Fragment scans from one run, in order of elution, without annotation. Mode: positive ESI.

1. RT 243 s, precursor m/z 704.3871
peaks <- data.frame(mz = c(89.0575, 181.0847, 215.1263, 229.1410, 291.1949, 360.1775, 393.2280, 453.7614, 684.3821, 693.4000, 701.3951, 701.9144, 702.4116, 704.3862),
  intensity = c(4.7, 4.7, 19.8, 6.5, 4.7, 5.3, 6.3, 4.6, 7.0, 4.5, 5.9, 27.2, 15.8, 100.0))

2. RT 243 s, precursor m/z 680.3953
peaks <- data.frame(mz = c(89.0599, 133.0847, 177.1159, 215.1282, 351.2134, 353.2283, 433.2488, 662.3749, 673.9068, 677.3312, 677.4136, 678.3992, 678.8806, 680.3928),
  intensity = c(69.3, 80.5, 46.9, 100.0, 27.4, 57.0, 25.1, 34.1, 28.5, 55.3, 56.4, 25.1, 26.8, 51.4))

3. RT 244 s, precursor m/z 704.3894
peaks <- data.frame(mz = c(89.0605, 133.0839, 177.1148, 215.1264, 656.8875, 693.3918, 700.8710, 701.2808, 701.3498, 701.4152, 701.9059, 702.3851, 702.4104, 704.3915),
  intensity = c(18.1, 11.1, 13.5, 29.6, 8.6, 8.7, 9.4, 9.3, 27.6, 10.7, 23.6, 17.1, 19.5, 100.0))

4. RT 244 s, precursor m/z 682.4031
peaks <- data.frame(mz = c(89.0597, 133.0867, 177.1138, 215.1262, 216.1326, 239.1450, 299.1466, 367.0933, 663.3355, 679.3745, 679.8761, 680.2979, 680.3696, 680.4312),
  intensity = c(49.8, 24.1, 40.8, 100.0, 19.6, 31.4, 20.4, 22.9, 18.8, 65.3, 54.3, 24.1, 44.9, 32.3))

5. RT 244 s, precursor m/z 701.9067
peaks <- data.frame(mz = c(89.0583, 177.1090, 215.1254, 259.1546, 301.1537, 303.1821, 329.1882, 377.2306, 449.1807, 663.3834, 698.8732, 699.3235, 699.4056, 700.3395),
  intensity = c(25.3, 19.8, 100.0, 37.3, 21.2, 25.8, 24.4, 20.7, 20.3, 21.2, 25.8, 24.0, 27.2, 24.9))

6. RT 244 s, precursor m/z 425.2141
peaks <- data.frame(mz = c(99.0418, 117.0907, 151.1174, 153.0997, 167.1132, 178.0672, 183.1363, 191.1136, 295.2001, 407.2534, 423.2206, 423.2721, 423.2984, 425.2182),
  intensity = c(8.6, 7.9, 11.1, 8.6, 8.1, 8.6, 10.1, 7.9, 7.9, 10.6, 16.2, 8.1, 10.3, 100.0))

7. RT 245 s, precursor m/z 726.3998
peaks <- data.frame(mz = c(89.0594, 133.0836, 159.1146, 184.0722, 215.1265, 361.1967, 569.0234, 715.4429, 716.4338, 723.2991, 723.4094, 723.9295, 724.4211, 726.3965),
  intensity = c(15.3, 13.8, 13.0, 29.1, 41.8, 11.7, 11.7, 11.7, 11.7, 14.8, 48.3, 15.8, 37.7, 100.0))

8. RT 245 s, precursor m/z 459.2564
peaks <- data.frame(mz = c(93.0675, 151.0793, 167.1049, 187.1328, 215.1290, 221.1185, 285.0117, 287.1448, 345.1601, 399.2543, 443.2635, 456.2589, 457.2536, 459.2537),
  intensity = c(7.8, 7.8, 8.8, 9.2, 8.2, 8.4, 9.6, 9.4, 9.2, 8.4, 13.0, 9.9, 16.1, 100.0))

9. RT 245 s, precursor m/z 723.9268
peaks <- data.frame(mz = c(133.0878, 177.1133, 209.0754, 215.1296, 227.1324, 259.1491, 342.1151, 367.1937, 375.1716, 721.3384, 721.3852, 722.3467, 722.4174, 723.9233),
  intensity = c(81.7, 45.8, 39.2, 65.0, 39.2, 35.0, 36.7, 35.0, 35.8, 50.8, 100.0, 44.2, 95.0, 87.5))

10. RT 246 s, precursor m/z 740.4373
peaks <- data.frame(mz = c(177.1060, 184.0713, 284.1246, 445.2429, 457.2427, 582.3292, 611.0529, 625.3318, 667.4053, 694.3263, 737.4377, 738.3965, 738.8076, 740.4347),
  intensity = c(11.8, 100.0, 10.0, 10.7, 10.7, 11.1, 9.5, 11.3, 10.7, 10.0, 16.0, 21.5, 9.3, 27.5))

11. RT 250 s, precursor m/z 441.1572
peaks <- data.frame(mz = c(130.0165, 139.1102, 156.0093, 268.1274, 276.1160, 285.0177, 287.0169, 303.0867, 352.1309, 423.1284, 424.1360, 425.1218, 439.2250, 439.2708),
  intensity = c(18.2, 45.8, 38.2, 36.3, 14.3, 51.6, 19.1, 15.9, 26.4, 100.0, 21.7, 14.3, 33.1, 22.6))

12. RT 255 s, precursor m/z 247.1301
peaks <- data.frame(mz = c(109.0645, 112.9844, 125.0978, 136.0771, 149.0947, 163.1081, 167.0012, 194.0740, 205.0688, 231.1353, 234.1148, 235.1256, 238.1016, 247.1277),
  intensity = c(6.4, 4.4, 4.6, 5.4, 4.9, 4.9, 5.9, 5.6, 5.4, 4.9, 7.8, 5.4, 6.6, 100.0))

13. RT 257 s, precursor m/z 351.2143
peaks <- data.frame(mz = c(85.0676, 117.0762, 122.1012, 136.0377, 150.0029, 183.1050, 193.0408, 195.1128, 199.1505, 215.1480, 264.0813, 270.0031, 349.1996, 351.2124),
  intensity = c(5.7, 7.5, 5.7, 5.9, 6.6, 7.9, 5.7, 6.6, 5.7, 6.6, 6.8, 7.5, 52.5, 100.0))

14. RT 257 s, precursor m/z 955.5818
peaks <- data.frame(mz = c(123.0319, 133.0829, 177.1114, 199.1371, 267.1226, 321.2405, 382.2069, 417.2122, 449.2438, 469.2055, 951.5782, 951.6393, 953.5671, 955.5790),
  intensity = c(1.8, 2.5, 2.1, 3.3, 2.4, 3.0, 2.1, 1.8, 2.4, 2.1, 2.0, 8.0, 2.8, 100.0))

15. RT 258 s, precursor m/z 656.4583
peaks <- data.frame(mz = c(89.0587, 155.1042, 199.1346, 207.1056, 229.0763, 239.1662, 299.1457, 325.1679, 405.2201, 463.2901, 603.4150, 653.3141, 653.3590, 654.3754),
  intensity = c(54.4, 50.0, 50.9, 42.0, 42.0, 97.3, 53.6, 45.5, 44.7, 43.8, 58.9, 49.1, 100.0, 77.7))

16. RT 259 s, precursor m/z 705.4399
peaks <- data.frame(mz = c(275.1472, 364.2297, 375.2064, 421.2828, 431.2260, 561.2718, 565.1728, 585.2884, 605.3525, 667.3669, 702.4082, 702.8865, 703.4000, 705.4403),
  intensity = c(1.7, 2.1, 1.7, 2.0, 1.7, 1.7, 1.6, 1.6, 2.2, 2.3, 3.2, 2.5, 4.4, 100.0))

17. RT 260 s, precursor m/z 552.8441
peaks <- data.frame(mz = c(89.0579, 127.0781, 133.0817, 184.0697, 199.1342, 213.1464, 239.1648, 299.1495, 335.1797, 526.3182, 526.8300, 549.3793, 550.3044, 551.3212),
  intensity = c(28.5, 25.2, 26.2, 49.5, 76.2, 27.1, 36.0, 26.2, 36.5, 36.0, 26.2, 37.9, 37.9, 100.0))

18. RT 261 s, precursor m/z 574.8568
peaks <- data.frame(mz = c(89.0591, 155.1069, 171.1038, 189.0450, 199.1331, 233.1320, 239.1626, 277.2264, 486.2685, 493.2768, 548.3387, 554.2864, 572.3162, 573.2880),
  intensity = c(100.0, 54.7, 75.5, 58.5, 74.5, 50.0, 93.4, 53.8, 84.9, 50.0, 64.1, 51.9, 84.9, 79.2))

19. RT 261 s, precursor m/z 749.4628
peaks <- data.frame(mz = c(84.0910, 177.0493, 335.1949, 410.2084, 455.1905, 491.3392, 505.2708, 533.2921, 537.2703, 574.6433, 649.3808, 746.4237, 747.4227, 749.4658),
  intensity = c(5.7, 5.0, 5.9, 7.2, 4.4, 5.1, 4.6, 4.7, 5.2, 4.5, 5.9, 4.6, 11.1, 100.0))

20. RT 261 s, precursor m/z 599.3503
peaks <- data.frame(mz = c(89.0604, 133.0878, 149.1298, 179.1428, 215.1292, 239.1617, 243.1117, 277.0976, 520.8020, 596.3475, 596.8408, 597.2918, 597.3393, 599.3528),
  intensity = c(5.0, 5.0, 5.8, 4.9, 4.9, 12.3, 5.0, 5.7, 8.3, 34.5, 22.5, 11.8, 16.9, 100.0))

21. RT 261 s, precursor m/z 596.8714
peaks <- data.frame(mz = c(89.0602, 109.0987, 133.0842, 167.0692, 199.1323, 207.1384, 233.0674, 239.1650, 277.2160, 321.2432, 500.2852, 593.3149, 594.3378, 595.3442),
  intensity = c(28.7, 27.1, 64.8, 26.1, 72.9, 27.1, 28.7, 32.7, 43.7, 28.7, 35.2, 37.7, 44.7, 100.0))

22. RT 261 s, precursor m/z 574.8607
peaks <- data.frame(mz = c(89.0613, 133.0840, 139.0775, 199.1307, 239.1656, 277.2201, 321.2413, 339.2525, 447.2550, 478.2755, 548.3343, 557.2996, 572.3126, 573.2876),
  intensity = c(87.6, 67.8, 45.5, 100.0, 52.9, 51.3, 95.0, 87.6, 44.6, 57.0, 60.4, 44.6, 57.9, 63.6))

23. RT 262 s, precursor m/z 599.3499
peaks <- data.frame(mz = c(133.0849, 177.1121, 199.1337, 239.1591, 277.2203, 508.2830, 520.3010, 520.8073, 570.3378, 570.8518, 596.3412, 596.8461, 597.3394, 599.3492),
  intensity = c(8.8, 3.2, 6.2, 4.3, 7.5, 4.3, 3.2, 4.0, 6.7, 3.0, 40.9, 21.8, 14.9, 100.0))

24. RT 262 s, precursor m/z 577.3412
peaks <- data.frame(mz = c(133.0874, 139.1127, 199.1335, 239.1639, 277.1028, 277.1695, 277.2203, 299.1454, 486.2616, 574.3325, 574.8282, 575.3280, 575.8235, 577.3370),
  intensity = c(13.5, 6.6, 24.2, 9.9, 8.2, 9.4, 10.3, 7.3, 10.9, 26.2, 26.0, 27.7, 8.1, 100.0))

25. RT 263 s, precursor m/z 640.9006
peaks <- data.frame(mz = c(133.0840, 167.1065, 199.1329, 214.0956, 239.1680, 284.1626, 321.2392, 339.2532, 614.8716, 637.3557, 638.3569, 639.2934, 639.3564, 639.3986),
  intensity = c(67.0, 30.7, 100.0, 33.5, 40.2, 30.2, 37.4, 67.6, 29.0, 44.1, 60.9, 42.5, 45.8, 29.0))

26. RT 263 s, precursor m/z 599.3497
peaks <- data.frame(mz = c(89.0587, 99.0459, 199.1303, 200.1331, 239.1670, 277.2124, 321.2438, 508.7941, 579.3082, 596.3434, 596.8428, 597.2836, 597.3496, 599.3507),
  intensity = c(9.2, 5.6, 18.6, 5.9, 13.1, 10.3, 7.0, 5.1, 5.6, 24.1, 19.1, 14.4, 18.6, 100.0))

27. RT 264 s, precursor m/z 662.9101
peaks <- data.frame(mz = c(89.0597, 95.0485, 133.0863, 199.1276, 199.1494, 215.1337, 216.1381, 321.2391, 415.2539, 586.3384, 586.8454, 660.3723, 661.3292, 661.3971),
  intensity = c(83.1, 64.2, 96.8, 96.8, 58.9, 55.8, 53.6, 73.6, 66.3, 93.6, 60.0, 70.5, 62.1, 100.0))

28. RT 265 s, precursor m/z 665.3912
peaks <- data.frame(mz = c(121.1053, 165.0836, 199.1307, 223.1677, 240.1656, 297.1512, 566.8283, 586.8495, 636.8849, 662.3819, 662.8812, 663.3726, 663.4157, 665.3875),
  intensity = c(5.8, 5.4, 12.7, 5.5, 6.6, 5.7, 7.3, 7.6, 5.5, 34.9, 35.0, 22.8, 23.0, 100.0))

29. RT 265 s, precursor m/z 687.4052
peaks <- data.frame(mz = c(133.0843, 153.0871, 199.1328, 239.1647, 321.2481, 529.2776, 608.8560, 649.4288, 658.3962, 684.4018, 684.9030, 685.3979, 685.8993, 687.3981),
  intensity = c(7.7, 5.1, 6.6, 5.1, 6.9, 5.4, 5.2, 5.2, 6.0, 30.3, 24.6, 10.4, 6.1, 100.0))

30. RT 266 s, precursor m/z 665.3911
peaks <- data.frame(mz = c(133.0863, 199.1330, 221.1373, 239.1553, 339.2522, 365.1898, 369.1663, 566.8331, 625.3228, 662.3872, 662.8965, 663.3165, 663.4047, 665.3889),
  intensity = c(16.8, 12.3, 5.2, 6.5, 5.8, 4.5, 6.2, 5.5, 4.8, 27.1, 11.7, 6.8, 12.9, 100.0))

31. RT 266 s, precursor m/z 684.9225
peaks <- data.frame(mz = c(89.0591, 143.1545, 239.1593, 245.1349, 371.2368, 525.2907, 588.3344, 608.8638, 658.9072, 669.3564, 681.3981, 682.3531, 683.3166, 683.3535),
  intensity = c(72.2, 55.5, 83.3, 53.3, 64.4, 54.4, 100.0, 56.7, 82.2, 61.1, 65.5, 80.0, 92.2, 70.0))

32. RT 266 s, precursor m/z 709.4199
peaks <- data.frame(mz = c(89.0599, 177.1197, 215.1280, 239.1623, 321.2394, 610.3560, 630.3732, 671.9028, 680.4153, 706.4096, 706.9244, 707.3675, 707.4230, 709.4141),
  intensity = c(7.7, 7.2, 9.9, 8.8, 9.7, 11.6, 8.6, 6.1, 8.9, 43.4, 19.6, 12.3, 17.8, 100.0))

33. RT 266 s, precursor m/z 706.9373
peaks <- data.frame(mz = c(89.0573, 133.0843, 227.1307, 239.1595, 361.2068, 393.2283, 562.3364, 630.3643, 673.3935, 680.9291, 703.3873, 703.4304, 704.4039, 705.4088),
  intensity = c(100.0, 86.9, 40.2, 67.2, 52.4, 41.0, 56.5, 45.1, 36.9, 55.8, 70.5, 77.1, 52.4, 87.7))

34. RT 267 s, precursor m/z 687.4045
peaks <- data.frame(mz = c(89.0601, 199.1376, 239.1641, 277.2163, 321.2398, 339.2472, 423.2398, 588.8390, 649.2477, 684.3977, 684.8936, 685.3690, 685.4133, 687.4048),
  intensity = c(10.3, 7.7, 9.4, 8.6, 15.1, 8.5, 7.4, 13.8, 7.8, 24.8, 28.5, 17.7, 19.2, 100.0))

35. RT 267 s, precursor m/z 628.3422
peaks <- data.frame(mz = c(89.0600, 107.0829, 125.0951, 177.1150, 201.1102, 215.1226, 283.1752, 441.2186, 625.2991, 625.3374, 625.8378, 626.2820, 626.3602, 628.3353),
  intensity = c(10.8, 9.7, 14.1, 11.3, 25.8, 43.7, 12.0, 10.0, 43.4, 42.7, 22.2, 27.8, 26.8, 100.0))

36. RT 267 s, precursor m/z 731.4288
peaks <- data.frame(mz = c(161.0952, 199.1341, 369.2279, 377.2372, 411.6646, 534.9701, 632.3729, 652.8875, 728.3544, 728.4167, 728.7349, 728.9521, 729.4391, 731.4280),
  intensity = c(6.8, 20.3, 7.1, 8.1, 7.1, 8.3, 10.9, 9.9, 11.7, 25.6, 8.1, 17.7, 21.4, 100.0))

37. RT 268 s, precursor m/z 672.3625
peaks <- data.frame(mz = c(101.0607, 133.0828, 177.1061, 201.1086, 215.1295, 365.1883, 652.3698, 657.3434, 661.3573, 663.3962, 669.3524, 669.8779, 670.3793, 672.3632),
  intensity = c(9.4, 10.6, 8.2, 9.1, 10.8, 8.0, 12.2, 7.6, 7.5, 8.2, 28.7, 21.0, 39.3, 100.0))

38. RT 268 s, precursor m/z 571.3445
peaks <- data.frame(mz = c(123.0796, 125.0583, 187.1331, 227.1276, 366.2030, 405.2678, 415.2198, 416.2386, 533.3098, 551.3279, 568.3203, 569.2600, 569.3339, 571.3433),
  intensity = c(11.0, 10.4, 8.2, 10.5, 7.1, 8.9, 7.7, 7.9, 7.9, 8.7, 8.4, 16.6, 8.7, 100.0))

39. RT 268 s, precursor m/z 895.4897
peaks <- data.frame(mz = c(177.0509, 215.1267, 347.2038, 363.1302, 391.1763, 429.2558, 457.1972, 542.2985, 575.2104, 711.3397, 891.4785, 892.5406, 893.5074, 895.4920),
  intensity = c(8.9, 13.3, 5.3, 8.7, 5.2, 6.4, 7.0, 5.4, 6.3, 5.3, 7.2, 7.9, 7.0, 100.0))

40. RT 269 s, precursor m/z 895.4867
peaks <- data.frame(mz = c(151.0749, 184.0723, 215.1253, 320.1877, 355.0982, 409.2069, 577.3236, 844.5143, 891.5155, 892.4958, 892.5378, 893.4713, 893.5413, 895.4846),
  intensity = c(5.9, 6.2, 10.8, 5.0, 5.6, 5.9, 5.2, 5.8, 10.4, 6.0, 5.3, 10.2, 10.1, 100.0))

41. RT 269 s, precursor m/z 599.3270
peaks <- data.frame(mz = c(101.0580, 155.1056, 177.1081, 187.1317, 199.1286, 215.1261, 383.2008, 474.2565, 522.2618, 590.3614, 596.3373, 596.8437, 597.3167, 599.3344),
  intensity = c(16.9, 14.9, 16.9, 16.9, 25.7, 38.9, 14.0, 16.0, 14.9, 17.1, 38.6, 17.1, 44.6, 100.0))

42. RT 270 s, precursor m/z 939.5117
peaks <- data.frame(mz = c(215.1293, 317.1542, 347.2105, 421.2049, 455.1904, 503.2259, 527.2773, 588.2437, 751.4083, 864.3474, 935.4595, 935.5305, 937.5310, 939.5161),
  intensity = c(3.5, 3.2, 3.4, 3.4, 4.0, 3.2, 3.1, 3.4, 4.9, 3.2, 3.4, 4.6, 5.4, 100.0))

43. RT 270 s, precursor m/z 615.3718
peaks <- data.frame(mz = c(89.0599, 163.1026, 187.1330, 227.1292, 227.9260, 248.9171, 364.2264, 369.2222, 539.2603, 612.3096, 613.2819, 613.3262, 613.8059, 615.3688),
  intensity = c(13.7, 10.9, 12.7, 12.3, 9.0, 9.5, 9.0, 9.0, 10.2, 16.2, 12.5, 29.9, 12.8, 100.0))

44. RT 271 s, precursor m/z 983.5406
peaks <- data.frame(mz = c(177.1147, 179.0009, 215.1259, 216.1350, 239.1382, 301.0978, 535.2933, 580.2551, 979.5546, 980.5234, 980.5908, 981.5046, 981.5648, 983.5455),
  intensity = c(4.2, 2.5, 5.2, 4.8, 3.0, 2.8, 2.7, 2.7, 5.4, 4.0, 3.6, 3.1, 5.2, 100.0))

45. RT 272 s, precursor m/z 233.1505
peaks <- data.frame(mz = c(93.0653, 123.1165, 132.0526, 168.0549, 169.0900, 190.1089, 191.0841, 191.1430, 199.7927, 202.1013, 213.0753, 215.1128, 220.1030, 233.1507),
  intensity = c(7.1, 6.2, 8.6, 10.0, 8.3, 8.3, 11.2, 7.4, 13.3, 6.8, 7.7, 7.1, 6.8, 100.0))

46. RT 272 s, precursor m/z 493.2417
peaks <- data.frame(mz = c(125.0951, 137.0974, 155.1028, 211.1255, 249.1060, 249.1449, 305.1268, 306.1531, 490.2867, 490.3293, 491.2588, 491.2978, 491.7057, 493.2446),
  intensity = c(13.4, 13.4, 11.9, 10.9, 32.0, 16.0, 17.5, 10.7, 15.1, 11.7, 34.2, 25.7, 13.4, 100.0))

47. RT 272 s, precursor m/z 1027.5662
peaks <- data.frame(mz = c(215.1245, 513.2866, 517.3068, 542.2631, 551.2886, 599.3037, 1023.5889, 1024.4871, 1024.5563, 1024.6244, 1025.5540, 1025.6266, 1026.0264, 1027.5667),
  intensity = c(11.3, 2.7, 4.4, 2.7, 2.7, 2.7, 3.7, 2.4, 2.3, 2.7, 5.3, 4.2, 3.6, 100.0))

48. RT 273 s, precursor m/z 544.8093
peaks <- data.frame(mz = c(89.0586, 107.0864, 133.0662, 171.1024, 176.1353, 215.1281, 216.1357, 259.1506, 303.1797, 527.3073, 535.2705, 542.3124, 543.2599, 543.3035),
  intensity = c(24.5, 29.1, 24.0, 53.6, 35.7, 100.0, 24.0, 27.1, 23.5, 41.3, 28.1, 38.8, 25.5, 76.5))

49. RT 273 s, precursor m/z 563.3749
peaks <- data.frame(mz = c(125.0966, 207.0583, 213.1093, 215.1282, 247.1338, 374.1822, 383.1990, 387.1995, 543.3168, 544.2664, 560.3188, 561.2936, 561.3339, 563.3683),
  intensity = c(6.1, 5.3, 14.2, 8.2, 5.3, 5.7, 8.0, 11.2, 5.7, 5.4, 9.3, 20.1, 31.5, 100.0))

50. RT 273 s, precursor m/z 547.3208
peaks <- data.frame(mz = c(125.0952, 133.0824, 215.1277, 216.1289, 241.1413, 259.1581, 277.0909, 453.2621, 527.2870, 529.8135, 544.2748, 544.7855, 545.2933, 545.3433),
  intensity = c(16.3, 17.4, 100.0, 19.0, 17.7, 17.1, 16.6, 16.8, 27.3, 22.7, 20.1, 16.6, 38.5, 41.7))

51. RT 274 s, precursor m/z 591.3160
peaks <- data.frame(mz = c(121.0748, 177.1082, 199.1251, 207.0537, 215.1285, 227.1295, 535.3360, 569.3539, 571.3254, 571.8242, 588.3085, 588.8149, 589.3226, 591.3184),
  intensity = c(7.7, 5.8, 6.2, 6.4, 39.5, 7.5, 5.9, 6.3, 6.7, 5.5, 10.0, 10.0, 23.2, 100.0))

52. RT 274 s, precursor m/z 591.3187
peaks <- data.frame(mz = c(89.0593, 125.0943, 171.0988, 177.1130, 189.1116, 215.1270, 216.1334, 245.1394, 303.1780, 391.2308, 588.3105, 588.8228, 589.3248, 591.3204),
  intensity = c(5.3, 5.0, 5.0, 5.5, 7.9, 36.3, 5.2, 6.8, 6.0, 5.8, 27.5, 9.8, 16.9, 100.0))

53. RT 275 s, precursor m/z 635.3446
peaks <- data.frame(mz = c(123.0822, 125.0945, 171.1029, 177.1124, 215.1276, 221.1244, 233.0665, 259.1573, 632.3385, 632.8575, 633.2753, 633.3492, 633.8237, 635.3427),
  intensity = c(4.1, 9.1, 9.6, 3.7, 37.9, 4.1, 7.1, 6.5, 29.7, 17.5, 4.3, 26.1, 4.6, 100.0))

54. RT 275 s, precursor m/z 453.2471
peaks <- data.frame(mz = c(141.0877, 157.1218, 209.1187, 211.1120, 223.1299, 239.1737, 349.1391, 372.1951, 372.2623, 399.2542, 437.2181, 451.2284, 451.2660, 453.2465),
  intensity = c(6.4, 8.2, 6.4, 9.3, 7.5, 6.4, 6.2, 6.4, 7.5, 6.8, 7.1, 9.5, 25.6, 100.0))

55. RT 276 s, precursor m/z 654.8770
peaks <- data.frame(mz = c(133.0864, 215.1268, 303.1894, 347.2094, 552.3003, 611.3372, 637.3594, 637.8646, 651.3379, 652.3076, 652.3624, 653.2779, 653.3156, 654.8831),
  intensity = c(12.9, 100.0, 17.6, 9.9, 10.6, 11.7, 11.5, 17.0, 12.7, 15.6, 15.8, 19.9, 13.8, 33.9))

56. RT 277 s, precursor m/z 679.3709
peaks <- data.frame(mz = c(89.0577, 107.0880, 133.0848, 135.0809, 189.1214, 197.1301, 215.1264, 217.1319, 255.1784, 658.3667, 676.3629, 676.8827, 677.3824, 679.3720),
  intensity = c(5.4, 5.5, 5.0, 5.1, 4.7, 7.9, 46.0, 4.5, 4.8, 6.5, 16.9, 29.7, 19.5, 100.0))

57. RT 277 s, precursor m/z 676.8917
peaks <- data.frame(mz = c(125.0966, 133.0842, 189.1108, 199.1331, 215.1273, 216.1305, 303.1820, 335.1838, 584.8127, 659.3719, 673.3535, 674.3455, 675.3792, 676.8851),
  intensity = c(10.2, 24.6, 14.9, 13.9, 100.0, 22.1, 10.4, 10.2, 12.6, 15.3, 14.6, 11.7, 44.1, 54.2))

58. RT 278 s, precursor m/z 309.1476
peaks <- data.frame(mz = c(107.0486, 162.0670, 175.0800, 178.0729, 185.0938, 207.0828, 223.0742, 235.0742, 247.2020, 273.1718, 289.1754, 291.1945, 293.2093, 309.1511),
  intensity = c(16.1, 23.5, 20.0, 15.5, 15.8, 24.5, 27.1, 25.5, 16.8, 16.1, 19.0, 19.0, 18.1, 100.0))

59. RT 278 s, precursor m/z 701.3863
peaks <- data.frame(mz = c(89.0596, 121.0733, 215.1279, 216.1275, 259.1532, 303.1763, 373.2241, 391.2299, 596.8506, 698.3771, 698.9041, 699.3577, 699.4012, 701.3839),
  intensity = c(8.3, 12.8, 53.9, 10.8, 10.0, 10.0, 7.6, 10.7, 8.2, 16.2, 20.7, 16.2, 22.8, 100.0))

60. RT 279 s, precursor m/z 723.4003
peaks <- data.frame(mz = c(109.0667, 121.0761, 133.0862, 215.1263, 246.1478, 259.1573, 303.1793, 331.1960, 335.2133, 541.8171, 720.3801, 720.9156, 721.4136, 723.3965),
  intensity = c(11.2, 11.6, 11.6, 72.7, 9.9, 10.5, 14.0, 9.3, 10.9, 13.4, 16.9, 28.1, 27.9, 100.0))

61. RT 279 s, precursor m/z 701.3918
peaks <- data.frame(mz = c(125.0930, 184.0765, 189.0363, 199.1283, 215.1277, 250.1618, 319.1841, 335.2188, 685.3841, 698.3530, 698.8980, 699.3955, 699.8640, 701.3931),
  intensity = c(16.4, 16.4, 15.1, 21.9, 100.0, 15.4, 17.5, 39.0, 17.8, 21.9, 33.6, 38.4, 15.8, 64.1))

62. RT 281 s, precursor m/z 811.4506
peaks <- data.frame(mz = c(158.0899, 215.1112, 216.1314, 303.1794, 403.1742, 437.1916, 807.4293, 807.4744, 807.9541, 808.9481, 809.4075, 809.4776, 809.5667, 811.4612),
  intensity = c(35.4, 56.9, 32.8, 41.4, 38.8, 30.2, 42.2, 35.4, 50.0, 46.6, 79.3, 100.0, 37.1, 70.7))

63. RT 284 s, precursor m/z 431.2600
peaks <- data.frame(mz = c(146.0928, 171.1367, 205.1328, 237.1136, 278.1471, 287.1479, 288.0931, 329.1236, 329.2636, 397.2997, 412.2615, 429.2097, 429.2549, 431.2596),
  intensity = c(2.4, 3.3, 3.3, 2.4, 3.3, 2.4, 2.9, 2.5, 2.5, 3.0, 2.4, 4.3, 5.6, 100.0))

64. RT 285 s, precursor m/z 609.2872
peaks <- data.frame(mz = c(133.0861, 147.0796, 184.1312, 253.1325, 318.2222, 377.1540, 421.2305, 553.3270, 575.3925, 605.3749, 606.3391, 607.3084, 607.3510, 609.2909),
  intensity = c(11.2, 6.4, 6.5, 6.1, 6.3, 7.3, 7.5, 6.1, 10.0, 6.1, 14.7, 14.9, 12.5, 100.0))

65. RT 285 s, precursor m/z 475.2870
peaks <- data.frame(mz = c(111.0820, 205.1209, 215.1420, 245.0651, 267.1498, 297.1311, 317.1772, 387.2067, 443.2762, 455.2801, 459.3121, 473.2575, 473.2923, 475.2851),
  intensity = c(2.4, 4.3, 2.4, 2.8, 2.4, 2.9, 3.3, 4.5, 2.5, 4.9, 3.9, 5.2, 5.1, 100.0))

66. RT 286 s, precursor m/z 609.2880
peaks <- data.frame(mz = c(109.1006, 133.0894, 200.1134, 209.0796, 215.1250, 249.1477, 327.0554, 335.2255, 549.2933, 589.2894, 606.3353, 606.4041, 607.3276, 609.2924),
  intensity = c(11.6, 8.1, 7.4, 7.1, 14.9, 7.1, 7.6, 9.1, 7.6, 9.1, 20.0, 14.4, 20.1, 100.0))

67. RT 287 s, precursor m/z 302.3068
peaks <- data.frame(mz = c(116.1061, 117.1099, 117.9905, 134.1149, 135.1146, 150.1240, 194.1164, 196.0266, 202.1114, 212.1068, 236.0983, 256.1831, 295.1902, 302.3067),
  intensity = c(9.6, 2.4, 2.8, 11.4, 3.3, 3.9, 2.6, 2.6, 2.7, 3.2, 2.7, 3.7, 3.0, 100.0))

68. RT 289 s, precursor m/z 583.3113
peaks <- data.frame(mz = c(109.1020, 171.1361, 177.1212, 228.1329, 236.1426, 293.2071, 395.2053, 409.2220, 442.1879, 580.2775, 580.3071, 580.7931, 581.3075, 583.3126),
  intensity = c(5.0, 15.6, 4.4, 4.2, 4.6, 5.1, 12.3, 10.6, 4.7, 4.4, 4.9, 4.4, 15.9, 100.0))

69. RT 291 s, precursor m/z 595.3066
peaks <- data.frame(mz = c(111.0801, 199.1358, 215.1270, 239.1598, 280.1322, 323.2602, 409.2240, 422.2414, 435.2559, 575.3697, 592.3120, 592.3526, 593.3400, 595.3151),
  intensity = c(7.8, 8.8, 10.2, 6.5, 5.5, 8.2, 9.2, 6.4, 7.8, 7.8, 8.8, 13.6, 25.8, 100.0))

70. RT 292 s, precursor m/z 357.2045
peaks <- data.frame(mz = c(95.0808, 113.0585, 127.1136, 137.1334, 163.1118, 175.1253, 180.0911, 187.0369, 210.0548, 260.2233, 323.0353, 337.2514, 355.2474, 357.2051),
  intensity = c(12.2, 6.5, 6.8, 7.6, 9.0, 7.3, 6.5, 7.6, 8.2, 9.2, 8.2, 7.9, 9.2, 100.0))

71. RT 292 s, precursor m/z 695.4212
peaks <- data.frame(mz = c(139.0720, 199.1341, 251.0828, 375.2574, 651.4457, 672.3703, 691.7007, 692.4078, 692.8842, 692.9202, 693.3154, 693.3839, 693.9103, 695.4166),
  intensity = c(8.9, 15.3, 10.9, 9.2, 9.1, 9.6, 9.2, 54.2, 15.3, 17.7, 10.2, 38.8, 16.1, 100.0))

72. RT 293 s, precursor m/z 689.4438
peaks <- data.frame(mz = c(187.1322, 189.1064, 200.1380, 281.1370, 289.2189, 323.2584, 335.2207, 673.3507, 686.3055, 686.4012, 686.5094, 687.3658, 687.4786, 689.4493),
  intensity = c(10.7, 12.1, 9.9, 12.3, 10.5, 16.4, 13.5, 11.1, 12.1, 22.8, 17.7, 30.2, 10.7, 100.0))

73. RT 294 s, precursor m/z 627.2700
peaks <- data.frame(mz = c(209.0472, 215.1276, 227.0543, 243.1597, 415.8748, 439.1653, 453.1806, 624.0364, 624.3036, 624.3585, 624.8677, 625.0344, 625.3366, 627.2698),
  intensity = c(14.6, 32.9, 22.4, 14.4, 14.4, 29.8, 19.6, 100.0, 20.4, 23.8, 23.8, 31.5, 37.0, 87.3))

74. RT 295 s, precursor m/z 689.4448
peaks <- data.frame(mz = c(89.0608, 133.0876, 161.1133, 171.1351, 177.1134, 215.1366, 323.2560, 381.2164, 651.3665, 673.4092, 686.3873, 687.3480, 687.4062, 689.4441),
  intensity = c(6.4, 9.4, 7.1, 5.3, 6.3, 5.5, 8.2, 5.7, 7.2, 6.0, 12.4, 9.0, 24.5, 100.0))

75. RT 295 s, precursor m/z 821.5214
peaks <- data.frame(mz = c(189.1098, 215.1274, 217.0821, 323.2651, 327.1793, 364.0901, 605.2999, 723.4438, 802.4781, 817.4677, 818.4517, 818.4905, 819.4705, 821.5226),
  intensity = c(14.5, 29.6, 11.7, 14.8, 12.7, 11.1, 11.4, 11.1, 12.0, 22.8, 17.9, 12.7, 54.6, 100.0))

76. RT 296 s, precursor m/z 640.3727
peaks <- data.frame(mz = c(123.1150, 133.0873, 199.1291, 200.1366, 215.1275, 278.2198, 321.2393, 383.2254, 451.1553, 453.1826, 578.8110, 632.3792, 637.3792, 640.3685),
  intensity = c(21.7, 20.4, 23.6, 26.4, 29.3, 20.1, 22.3, 18.2, 21.3, 17.5, 16.2, 16.2, 36.0, 100.0))

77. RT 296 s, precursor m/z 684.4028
peaks <- data.frame(mz = c(171.1032, 176.0439, 215.1259, 245.1359, 323.2574, 435.2506, 493.2321, 645.2919, 681.3498, 681.4189, 681.8972, 682.3481, 682.4208, 684.4012),
  intensity = c(15.5, 11.5, 34.5, 12.1, 10.9, 13.8, 14.0, 10.5, 77.4, 19.5, 11.9, 30.8, 19.0, 100.0))

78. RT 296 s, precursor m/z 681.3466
peaks <- data.frame(mz = c(171.0984, 183.0999, 199.1254, 215.1283, 221.1379, 225.1463, 278.2119, 323.2632, 662.3888, 678.3870, 678.9065, 679.3341, 679.4623, 681.3476),
  intensity = c(11.7, 11.9, 11.9, 27.8, 13.2, 11.0, 11.0, 12.3, 11.0, 23.8, 13.8, 32.7, 11.9, 100.0))

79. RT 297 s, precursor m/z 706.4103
peaks <- data.frame(mz = c(89.0595, 125.0905, 215.1281, 321.2399, 322.2486, 337.2378, 607.3419, 627.3720, 703.3994, 703.4271, 703.8925, 703.9374, 704.4289, 706.4136),
  intensity = c(20.5, 15.0, 36.5, 20.5, 14.8, 14.2, 12.2, 15.5, 46.4, 50.5, 25.1, 29.5, 40.9, 100.0))

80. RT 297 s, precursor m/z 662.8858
peaks <- data.frame(mz = c(123.0782, 171.0991, 215.1246, 227.1264, 239.1629, 325.1418, 416.2350, 633.3751, 659.3884, 659.8844, 660.3819, 660.4216, 661.3597, 662.8884),
  intensity = c(22.6, 24.8, 60.9, 45.2, 34.8, 31.7, 24.8, 23.5, 35.2, 31.3, 33.0, 27.4, 100.0, 80.8))

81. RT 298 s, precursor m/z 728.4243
peaks <- data.frame(mz = c(89.0577, 125.0963, 159.1140, 177.1049, 215.1297, 239.1604, 240.1663, 649.4000, 691.4319, 725.4240, 725.9476, 726.3771, 726.4258, 728.4286),
  intensity = c(17.5, 12.8, 15.5, 13.8, 37.1, 22.8, 16.8, 14.0, 14.0, 23.8, 21.8, 19.5, 32.3, 100.0))

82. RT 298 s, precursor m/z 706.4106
peaks <- data.frame(mz = c(184.0683, 209.1138, 215.1283, 219.1276, 321.2428, 367.2163, 483.2942, 689.3994, 694.9119, 703.4008, 703.9237, 704.3710, 704.4252, 706.4167),
  intensity = c(14.5, 13.6, 54.3, 13.0, 17.4, 15.3, 13.3, 14.5, 15.9, 45.1, 22.7, 26.2, 48.7, 100.0))

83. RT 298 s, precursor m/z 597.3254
peaks <- data.frame(mz = c(167.1093, 171.1027, 189.1115, 369.2261, 407.2405, 409.2166, 410.2026, 410.2343, 437.2166, 583.3107, 594.3376, 594.3685, 595.3443, 597.3268),
  intensity = c(2.1, 3.0, 3.1, 1.7, 1.8, 7.8, 2.4, 2.5, 5.4, 2.9, 2.7, 2.0, 21.1, 100.0))

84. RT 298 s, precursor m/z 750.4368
peaks <- data.frame(mz = c(89.0579, 95.0855, 99.0831, 177.1171, 200.1378, 215.1281, 239.1701, 319.1642, 721.9351, 747.4312, 747.9207, 747.9592, 748.4254, 750.4337),
  intensity = c(14.1, 10.9, 12.2, 13.9, 10.7, 35.0, 10.9, 12.8, 12.6, 45.0, 11.1, 11.3, 29.1, 100.0))

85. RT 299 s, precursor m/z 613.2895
peaks <- data.frame(mz = c(125.0933, 165.0525, 189.1095, 225.1102, 227.0594, 227.1249, 277.0778, 425.1866, 426.1916, 453.1837, 610.3138, 610.3631, 611.3240, 613.2925),
  intensity = c(9.5, 7.3, 8.5, 9.1, 22.1, 7.4, 7.3, 45.6, 7.7, 10.7, 11.4, 21.3, 36.0, 100.0))

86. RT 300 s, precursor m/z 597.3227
peaks <- data.frame(mz = c(105.0698, 203.1124, 216.1374, 227.1256, 239.1648, 323.2585, 409.2210, 437.1884, 438.1983, 439.2359, 459.2734, 594.3320, 595.3438, 597.3263),
  intensity = c(2.8, 3.2, 3.4, 2.6, 2.6, 2.8, 7.7, 5.7, 3.1, 2.6, 3.1, 3.1, 27.3, 100.0))

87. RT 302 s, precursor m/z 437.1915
peaks <- data.frame(mz = c(93.0673, 113.1342, 150.0606, 167.1070, 195.0984, 201.1993, 216.1319, 239.1320, 251.1524, 278.7743, 313.2089, 422.2589, 435.2715, 437.1956),
  intensity = c(5.8, 6.2, 7.1, 8.0, 5.6, 5.8, 7.5, 5.8, 7.5, 7.1, 6.7, 8.0, 52.5, 100.0))

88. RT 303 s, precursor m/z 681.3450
peaks <- data.frame(mz = c(89.0611, 125.0012, 177.0538, 215.1257, 427.3320, 643.4356, 677.4240, 677.8931, 678.3775, 678.9055, 679.3290, 679.3936, 679.4593, 681.3456),
  intensity = c(8.6, 7.7, 7.7, 7.7, 8.2, 9.4, 7.9, 9.2, 16.4, 14.5, 9.2, 25.2, 11.3, 100.0))

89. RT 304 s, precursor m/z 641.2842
peaks <- data.frame(mz = c(171.1010, 227.0579, 227.1274, 245.0714, 283.0735, 301.0972, 333.1870, 401.2057, 453.1752, 454.1874, 471.1927, 638.8523, 639.3375, 641.2845),
  intensity = c(6.4, 28.7, 29.5, 19.9, 6.9, 6.6, 6.4, 9.5, 32.3, 10.3, 10.5, 5.9, 11.5, 100.0))

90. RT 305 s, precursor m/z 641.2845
peaks <- data.frame(mz = c(171.1011, 193.1139, 195.1036, 201.1125, 209.0479, 227.0569, 227.1264, 453.1666, 454.1859, 605.4261, 638.3494, 638.4186, 639.3283, 641.2853),
  intensity = c(12.8, 9.3, 9.3, 8.8, 8.8, 19.9, 19.6, 16.3, 10.4, 9.6, 16.0, 15.5, 28.6, 100.0))

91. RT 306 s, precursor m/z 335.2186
peaks <- data.frame(mz = c(132.0217, 145.1004, 151.0729, 153.0927, 158.1053, 168.0748, 230.1875, 245.0869, 266.1742, 267.1221, 283.0791, 313.1428, 333.1993, 335.2142),
  intensity = c(12.2, 8.8, 10.8, 18.2, 9.5, 8.8, 9.5, 9.1, 9.1, 8.4, 10.1, 10.8, 16.6, 100.0))
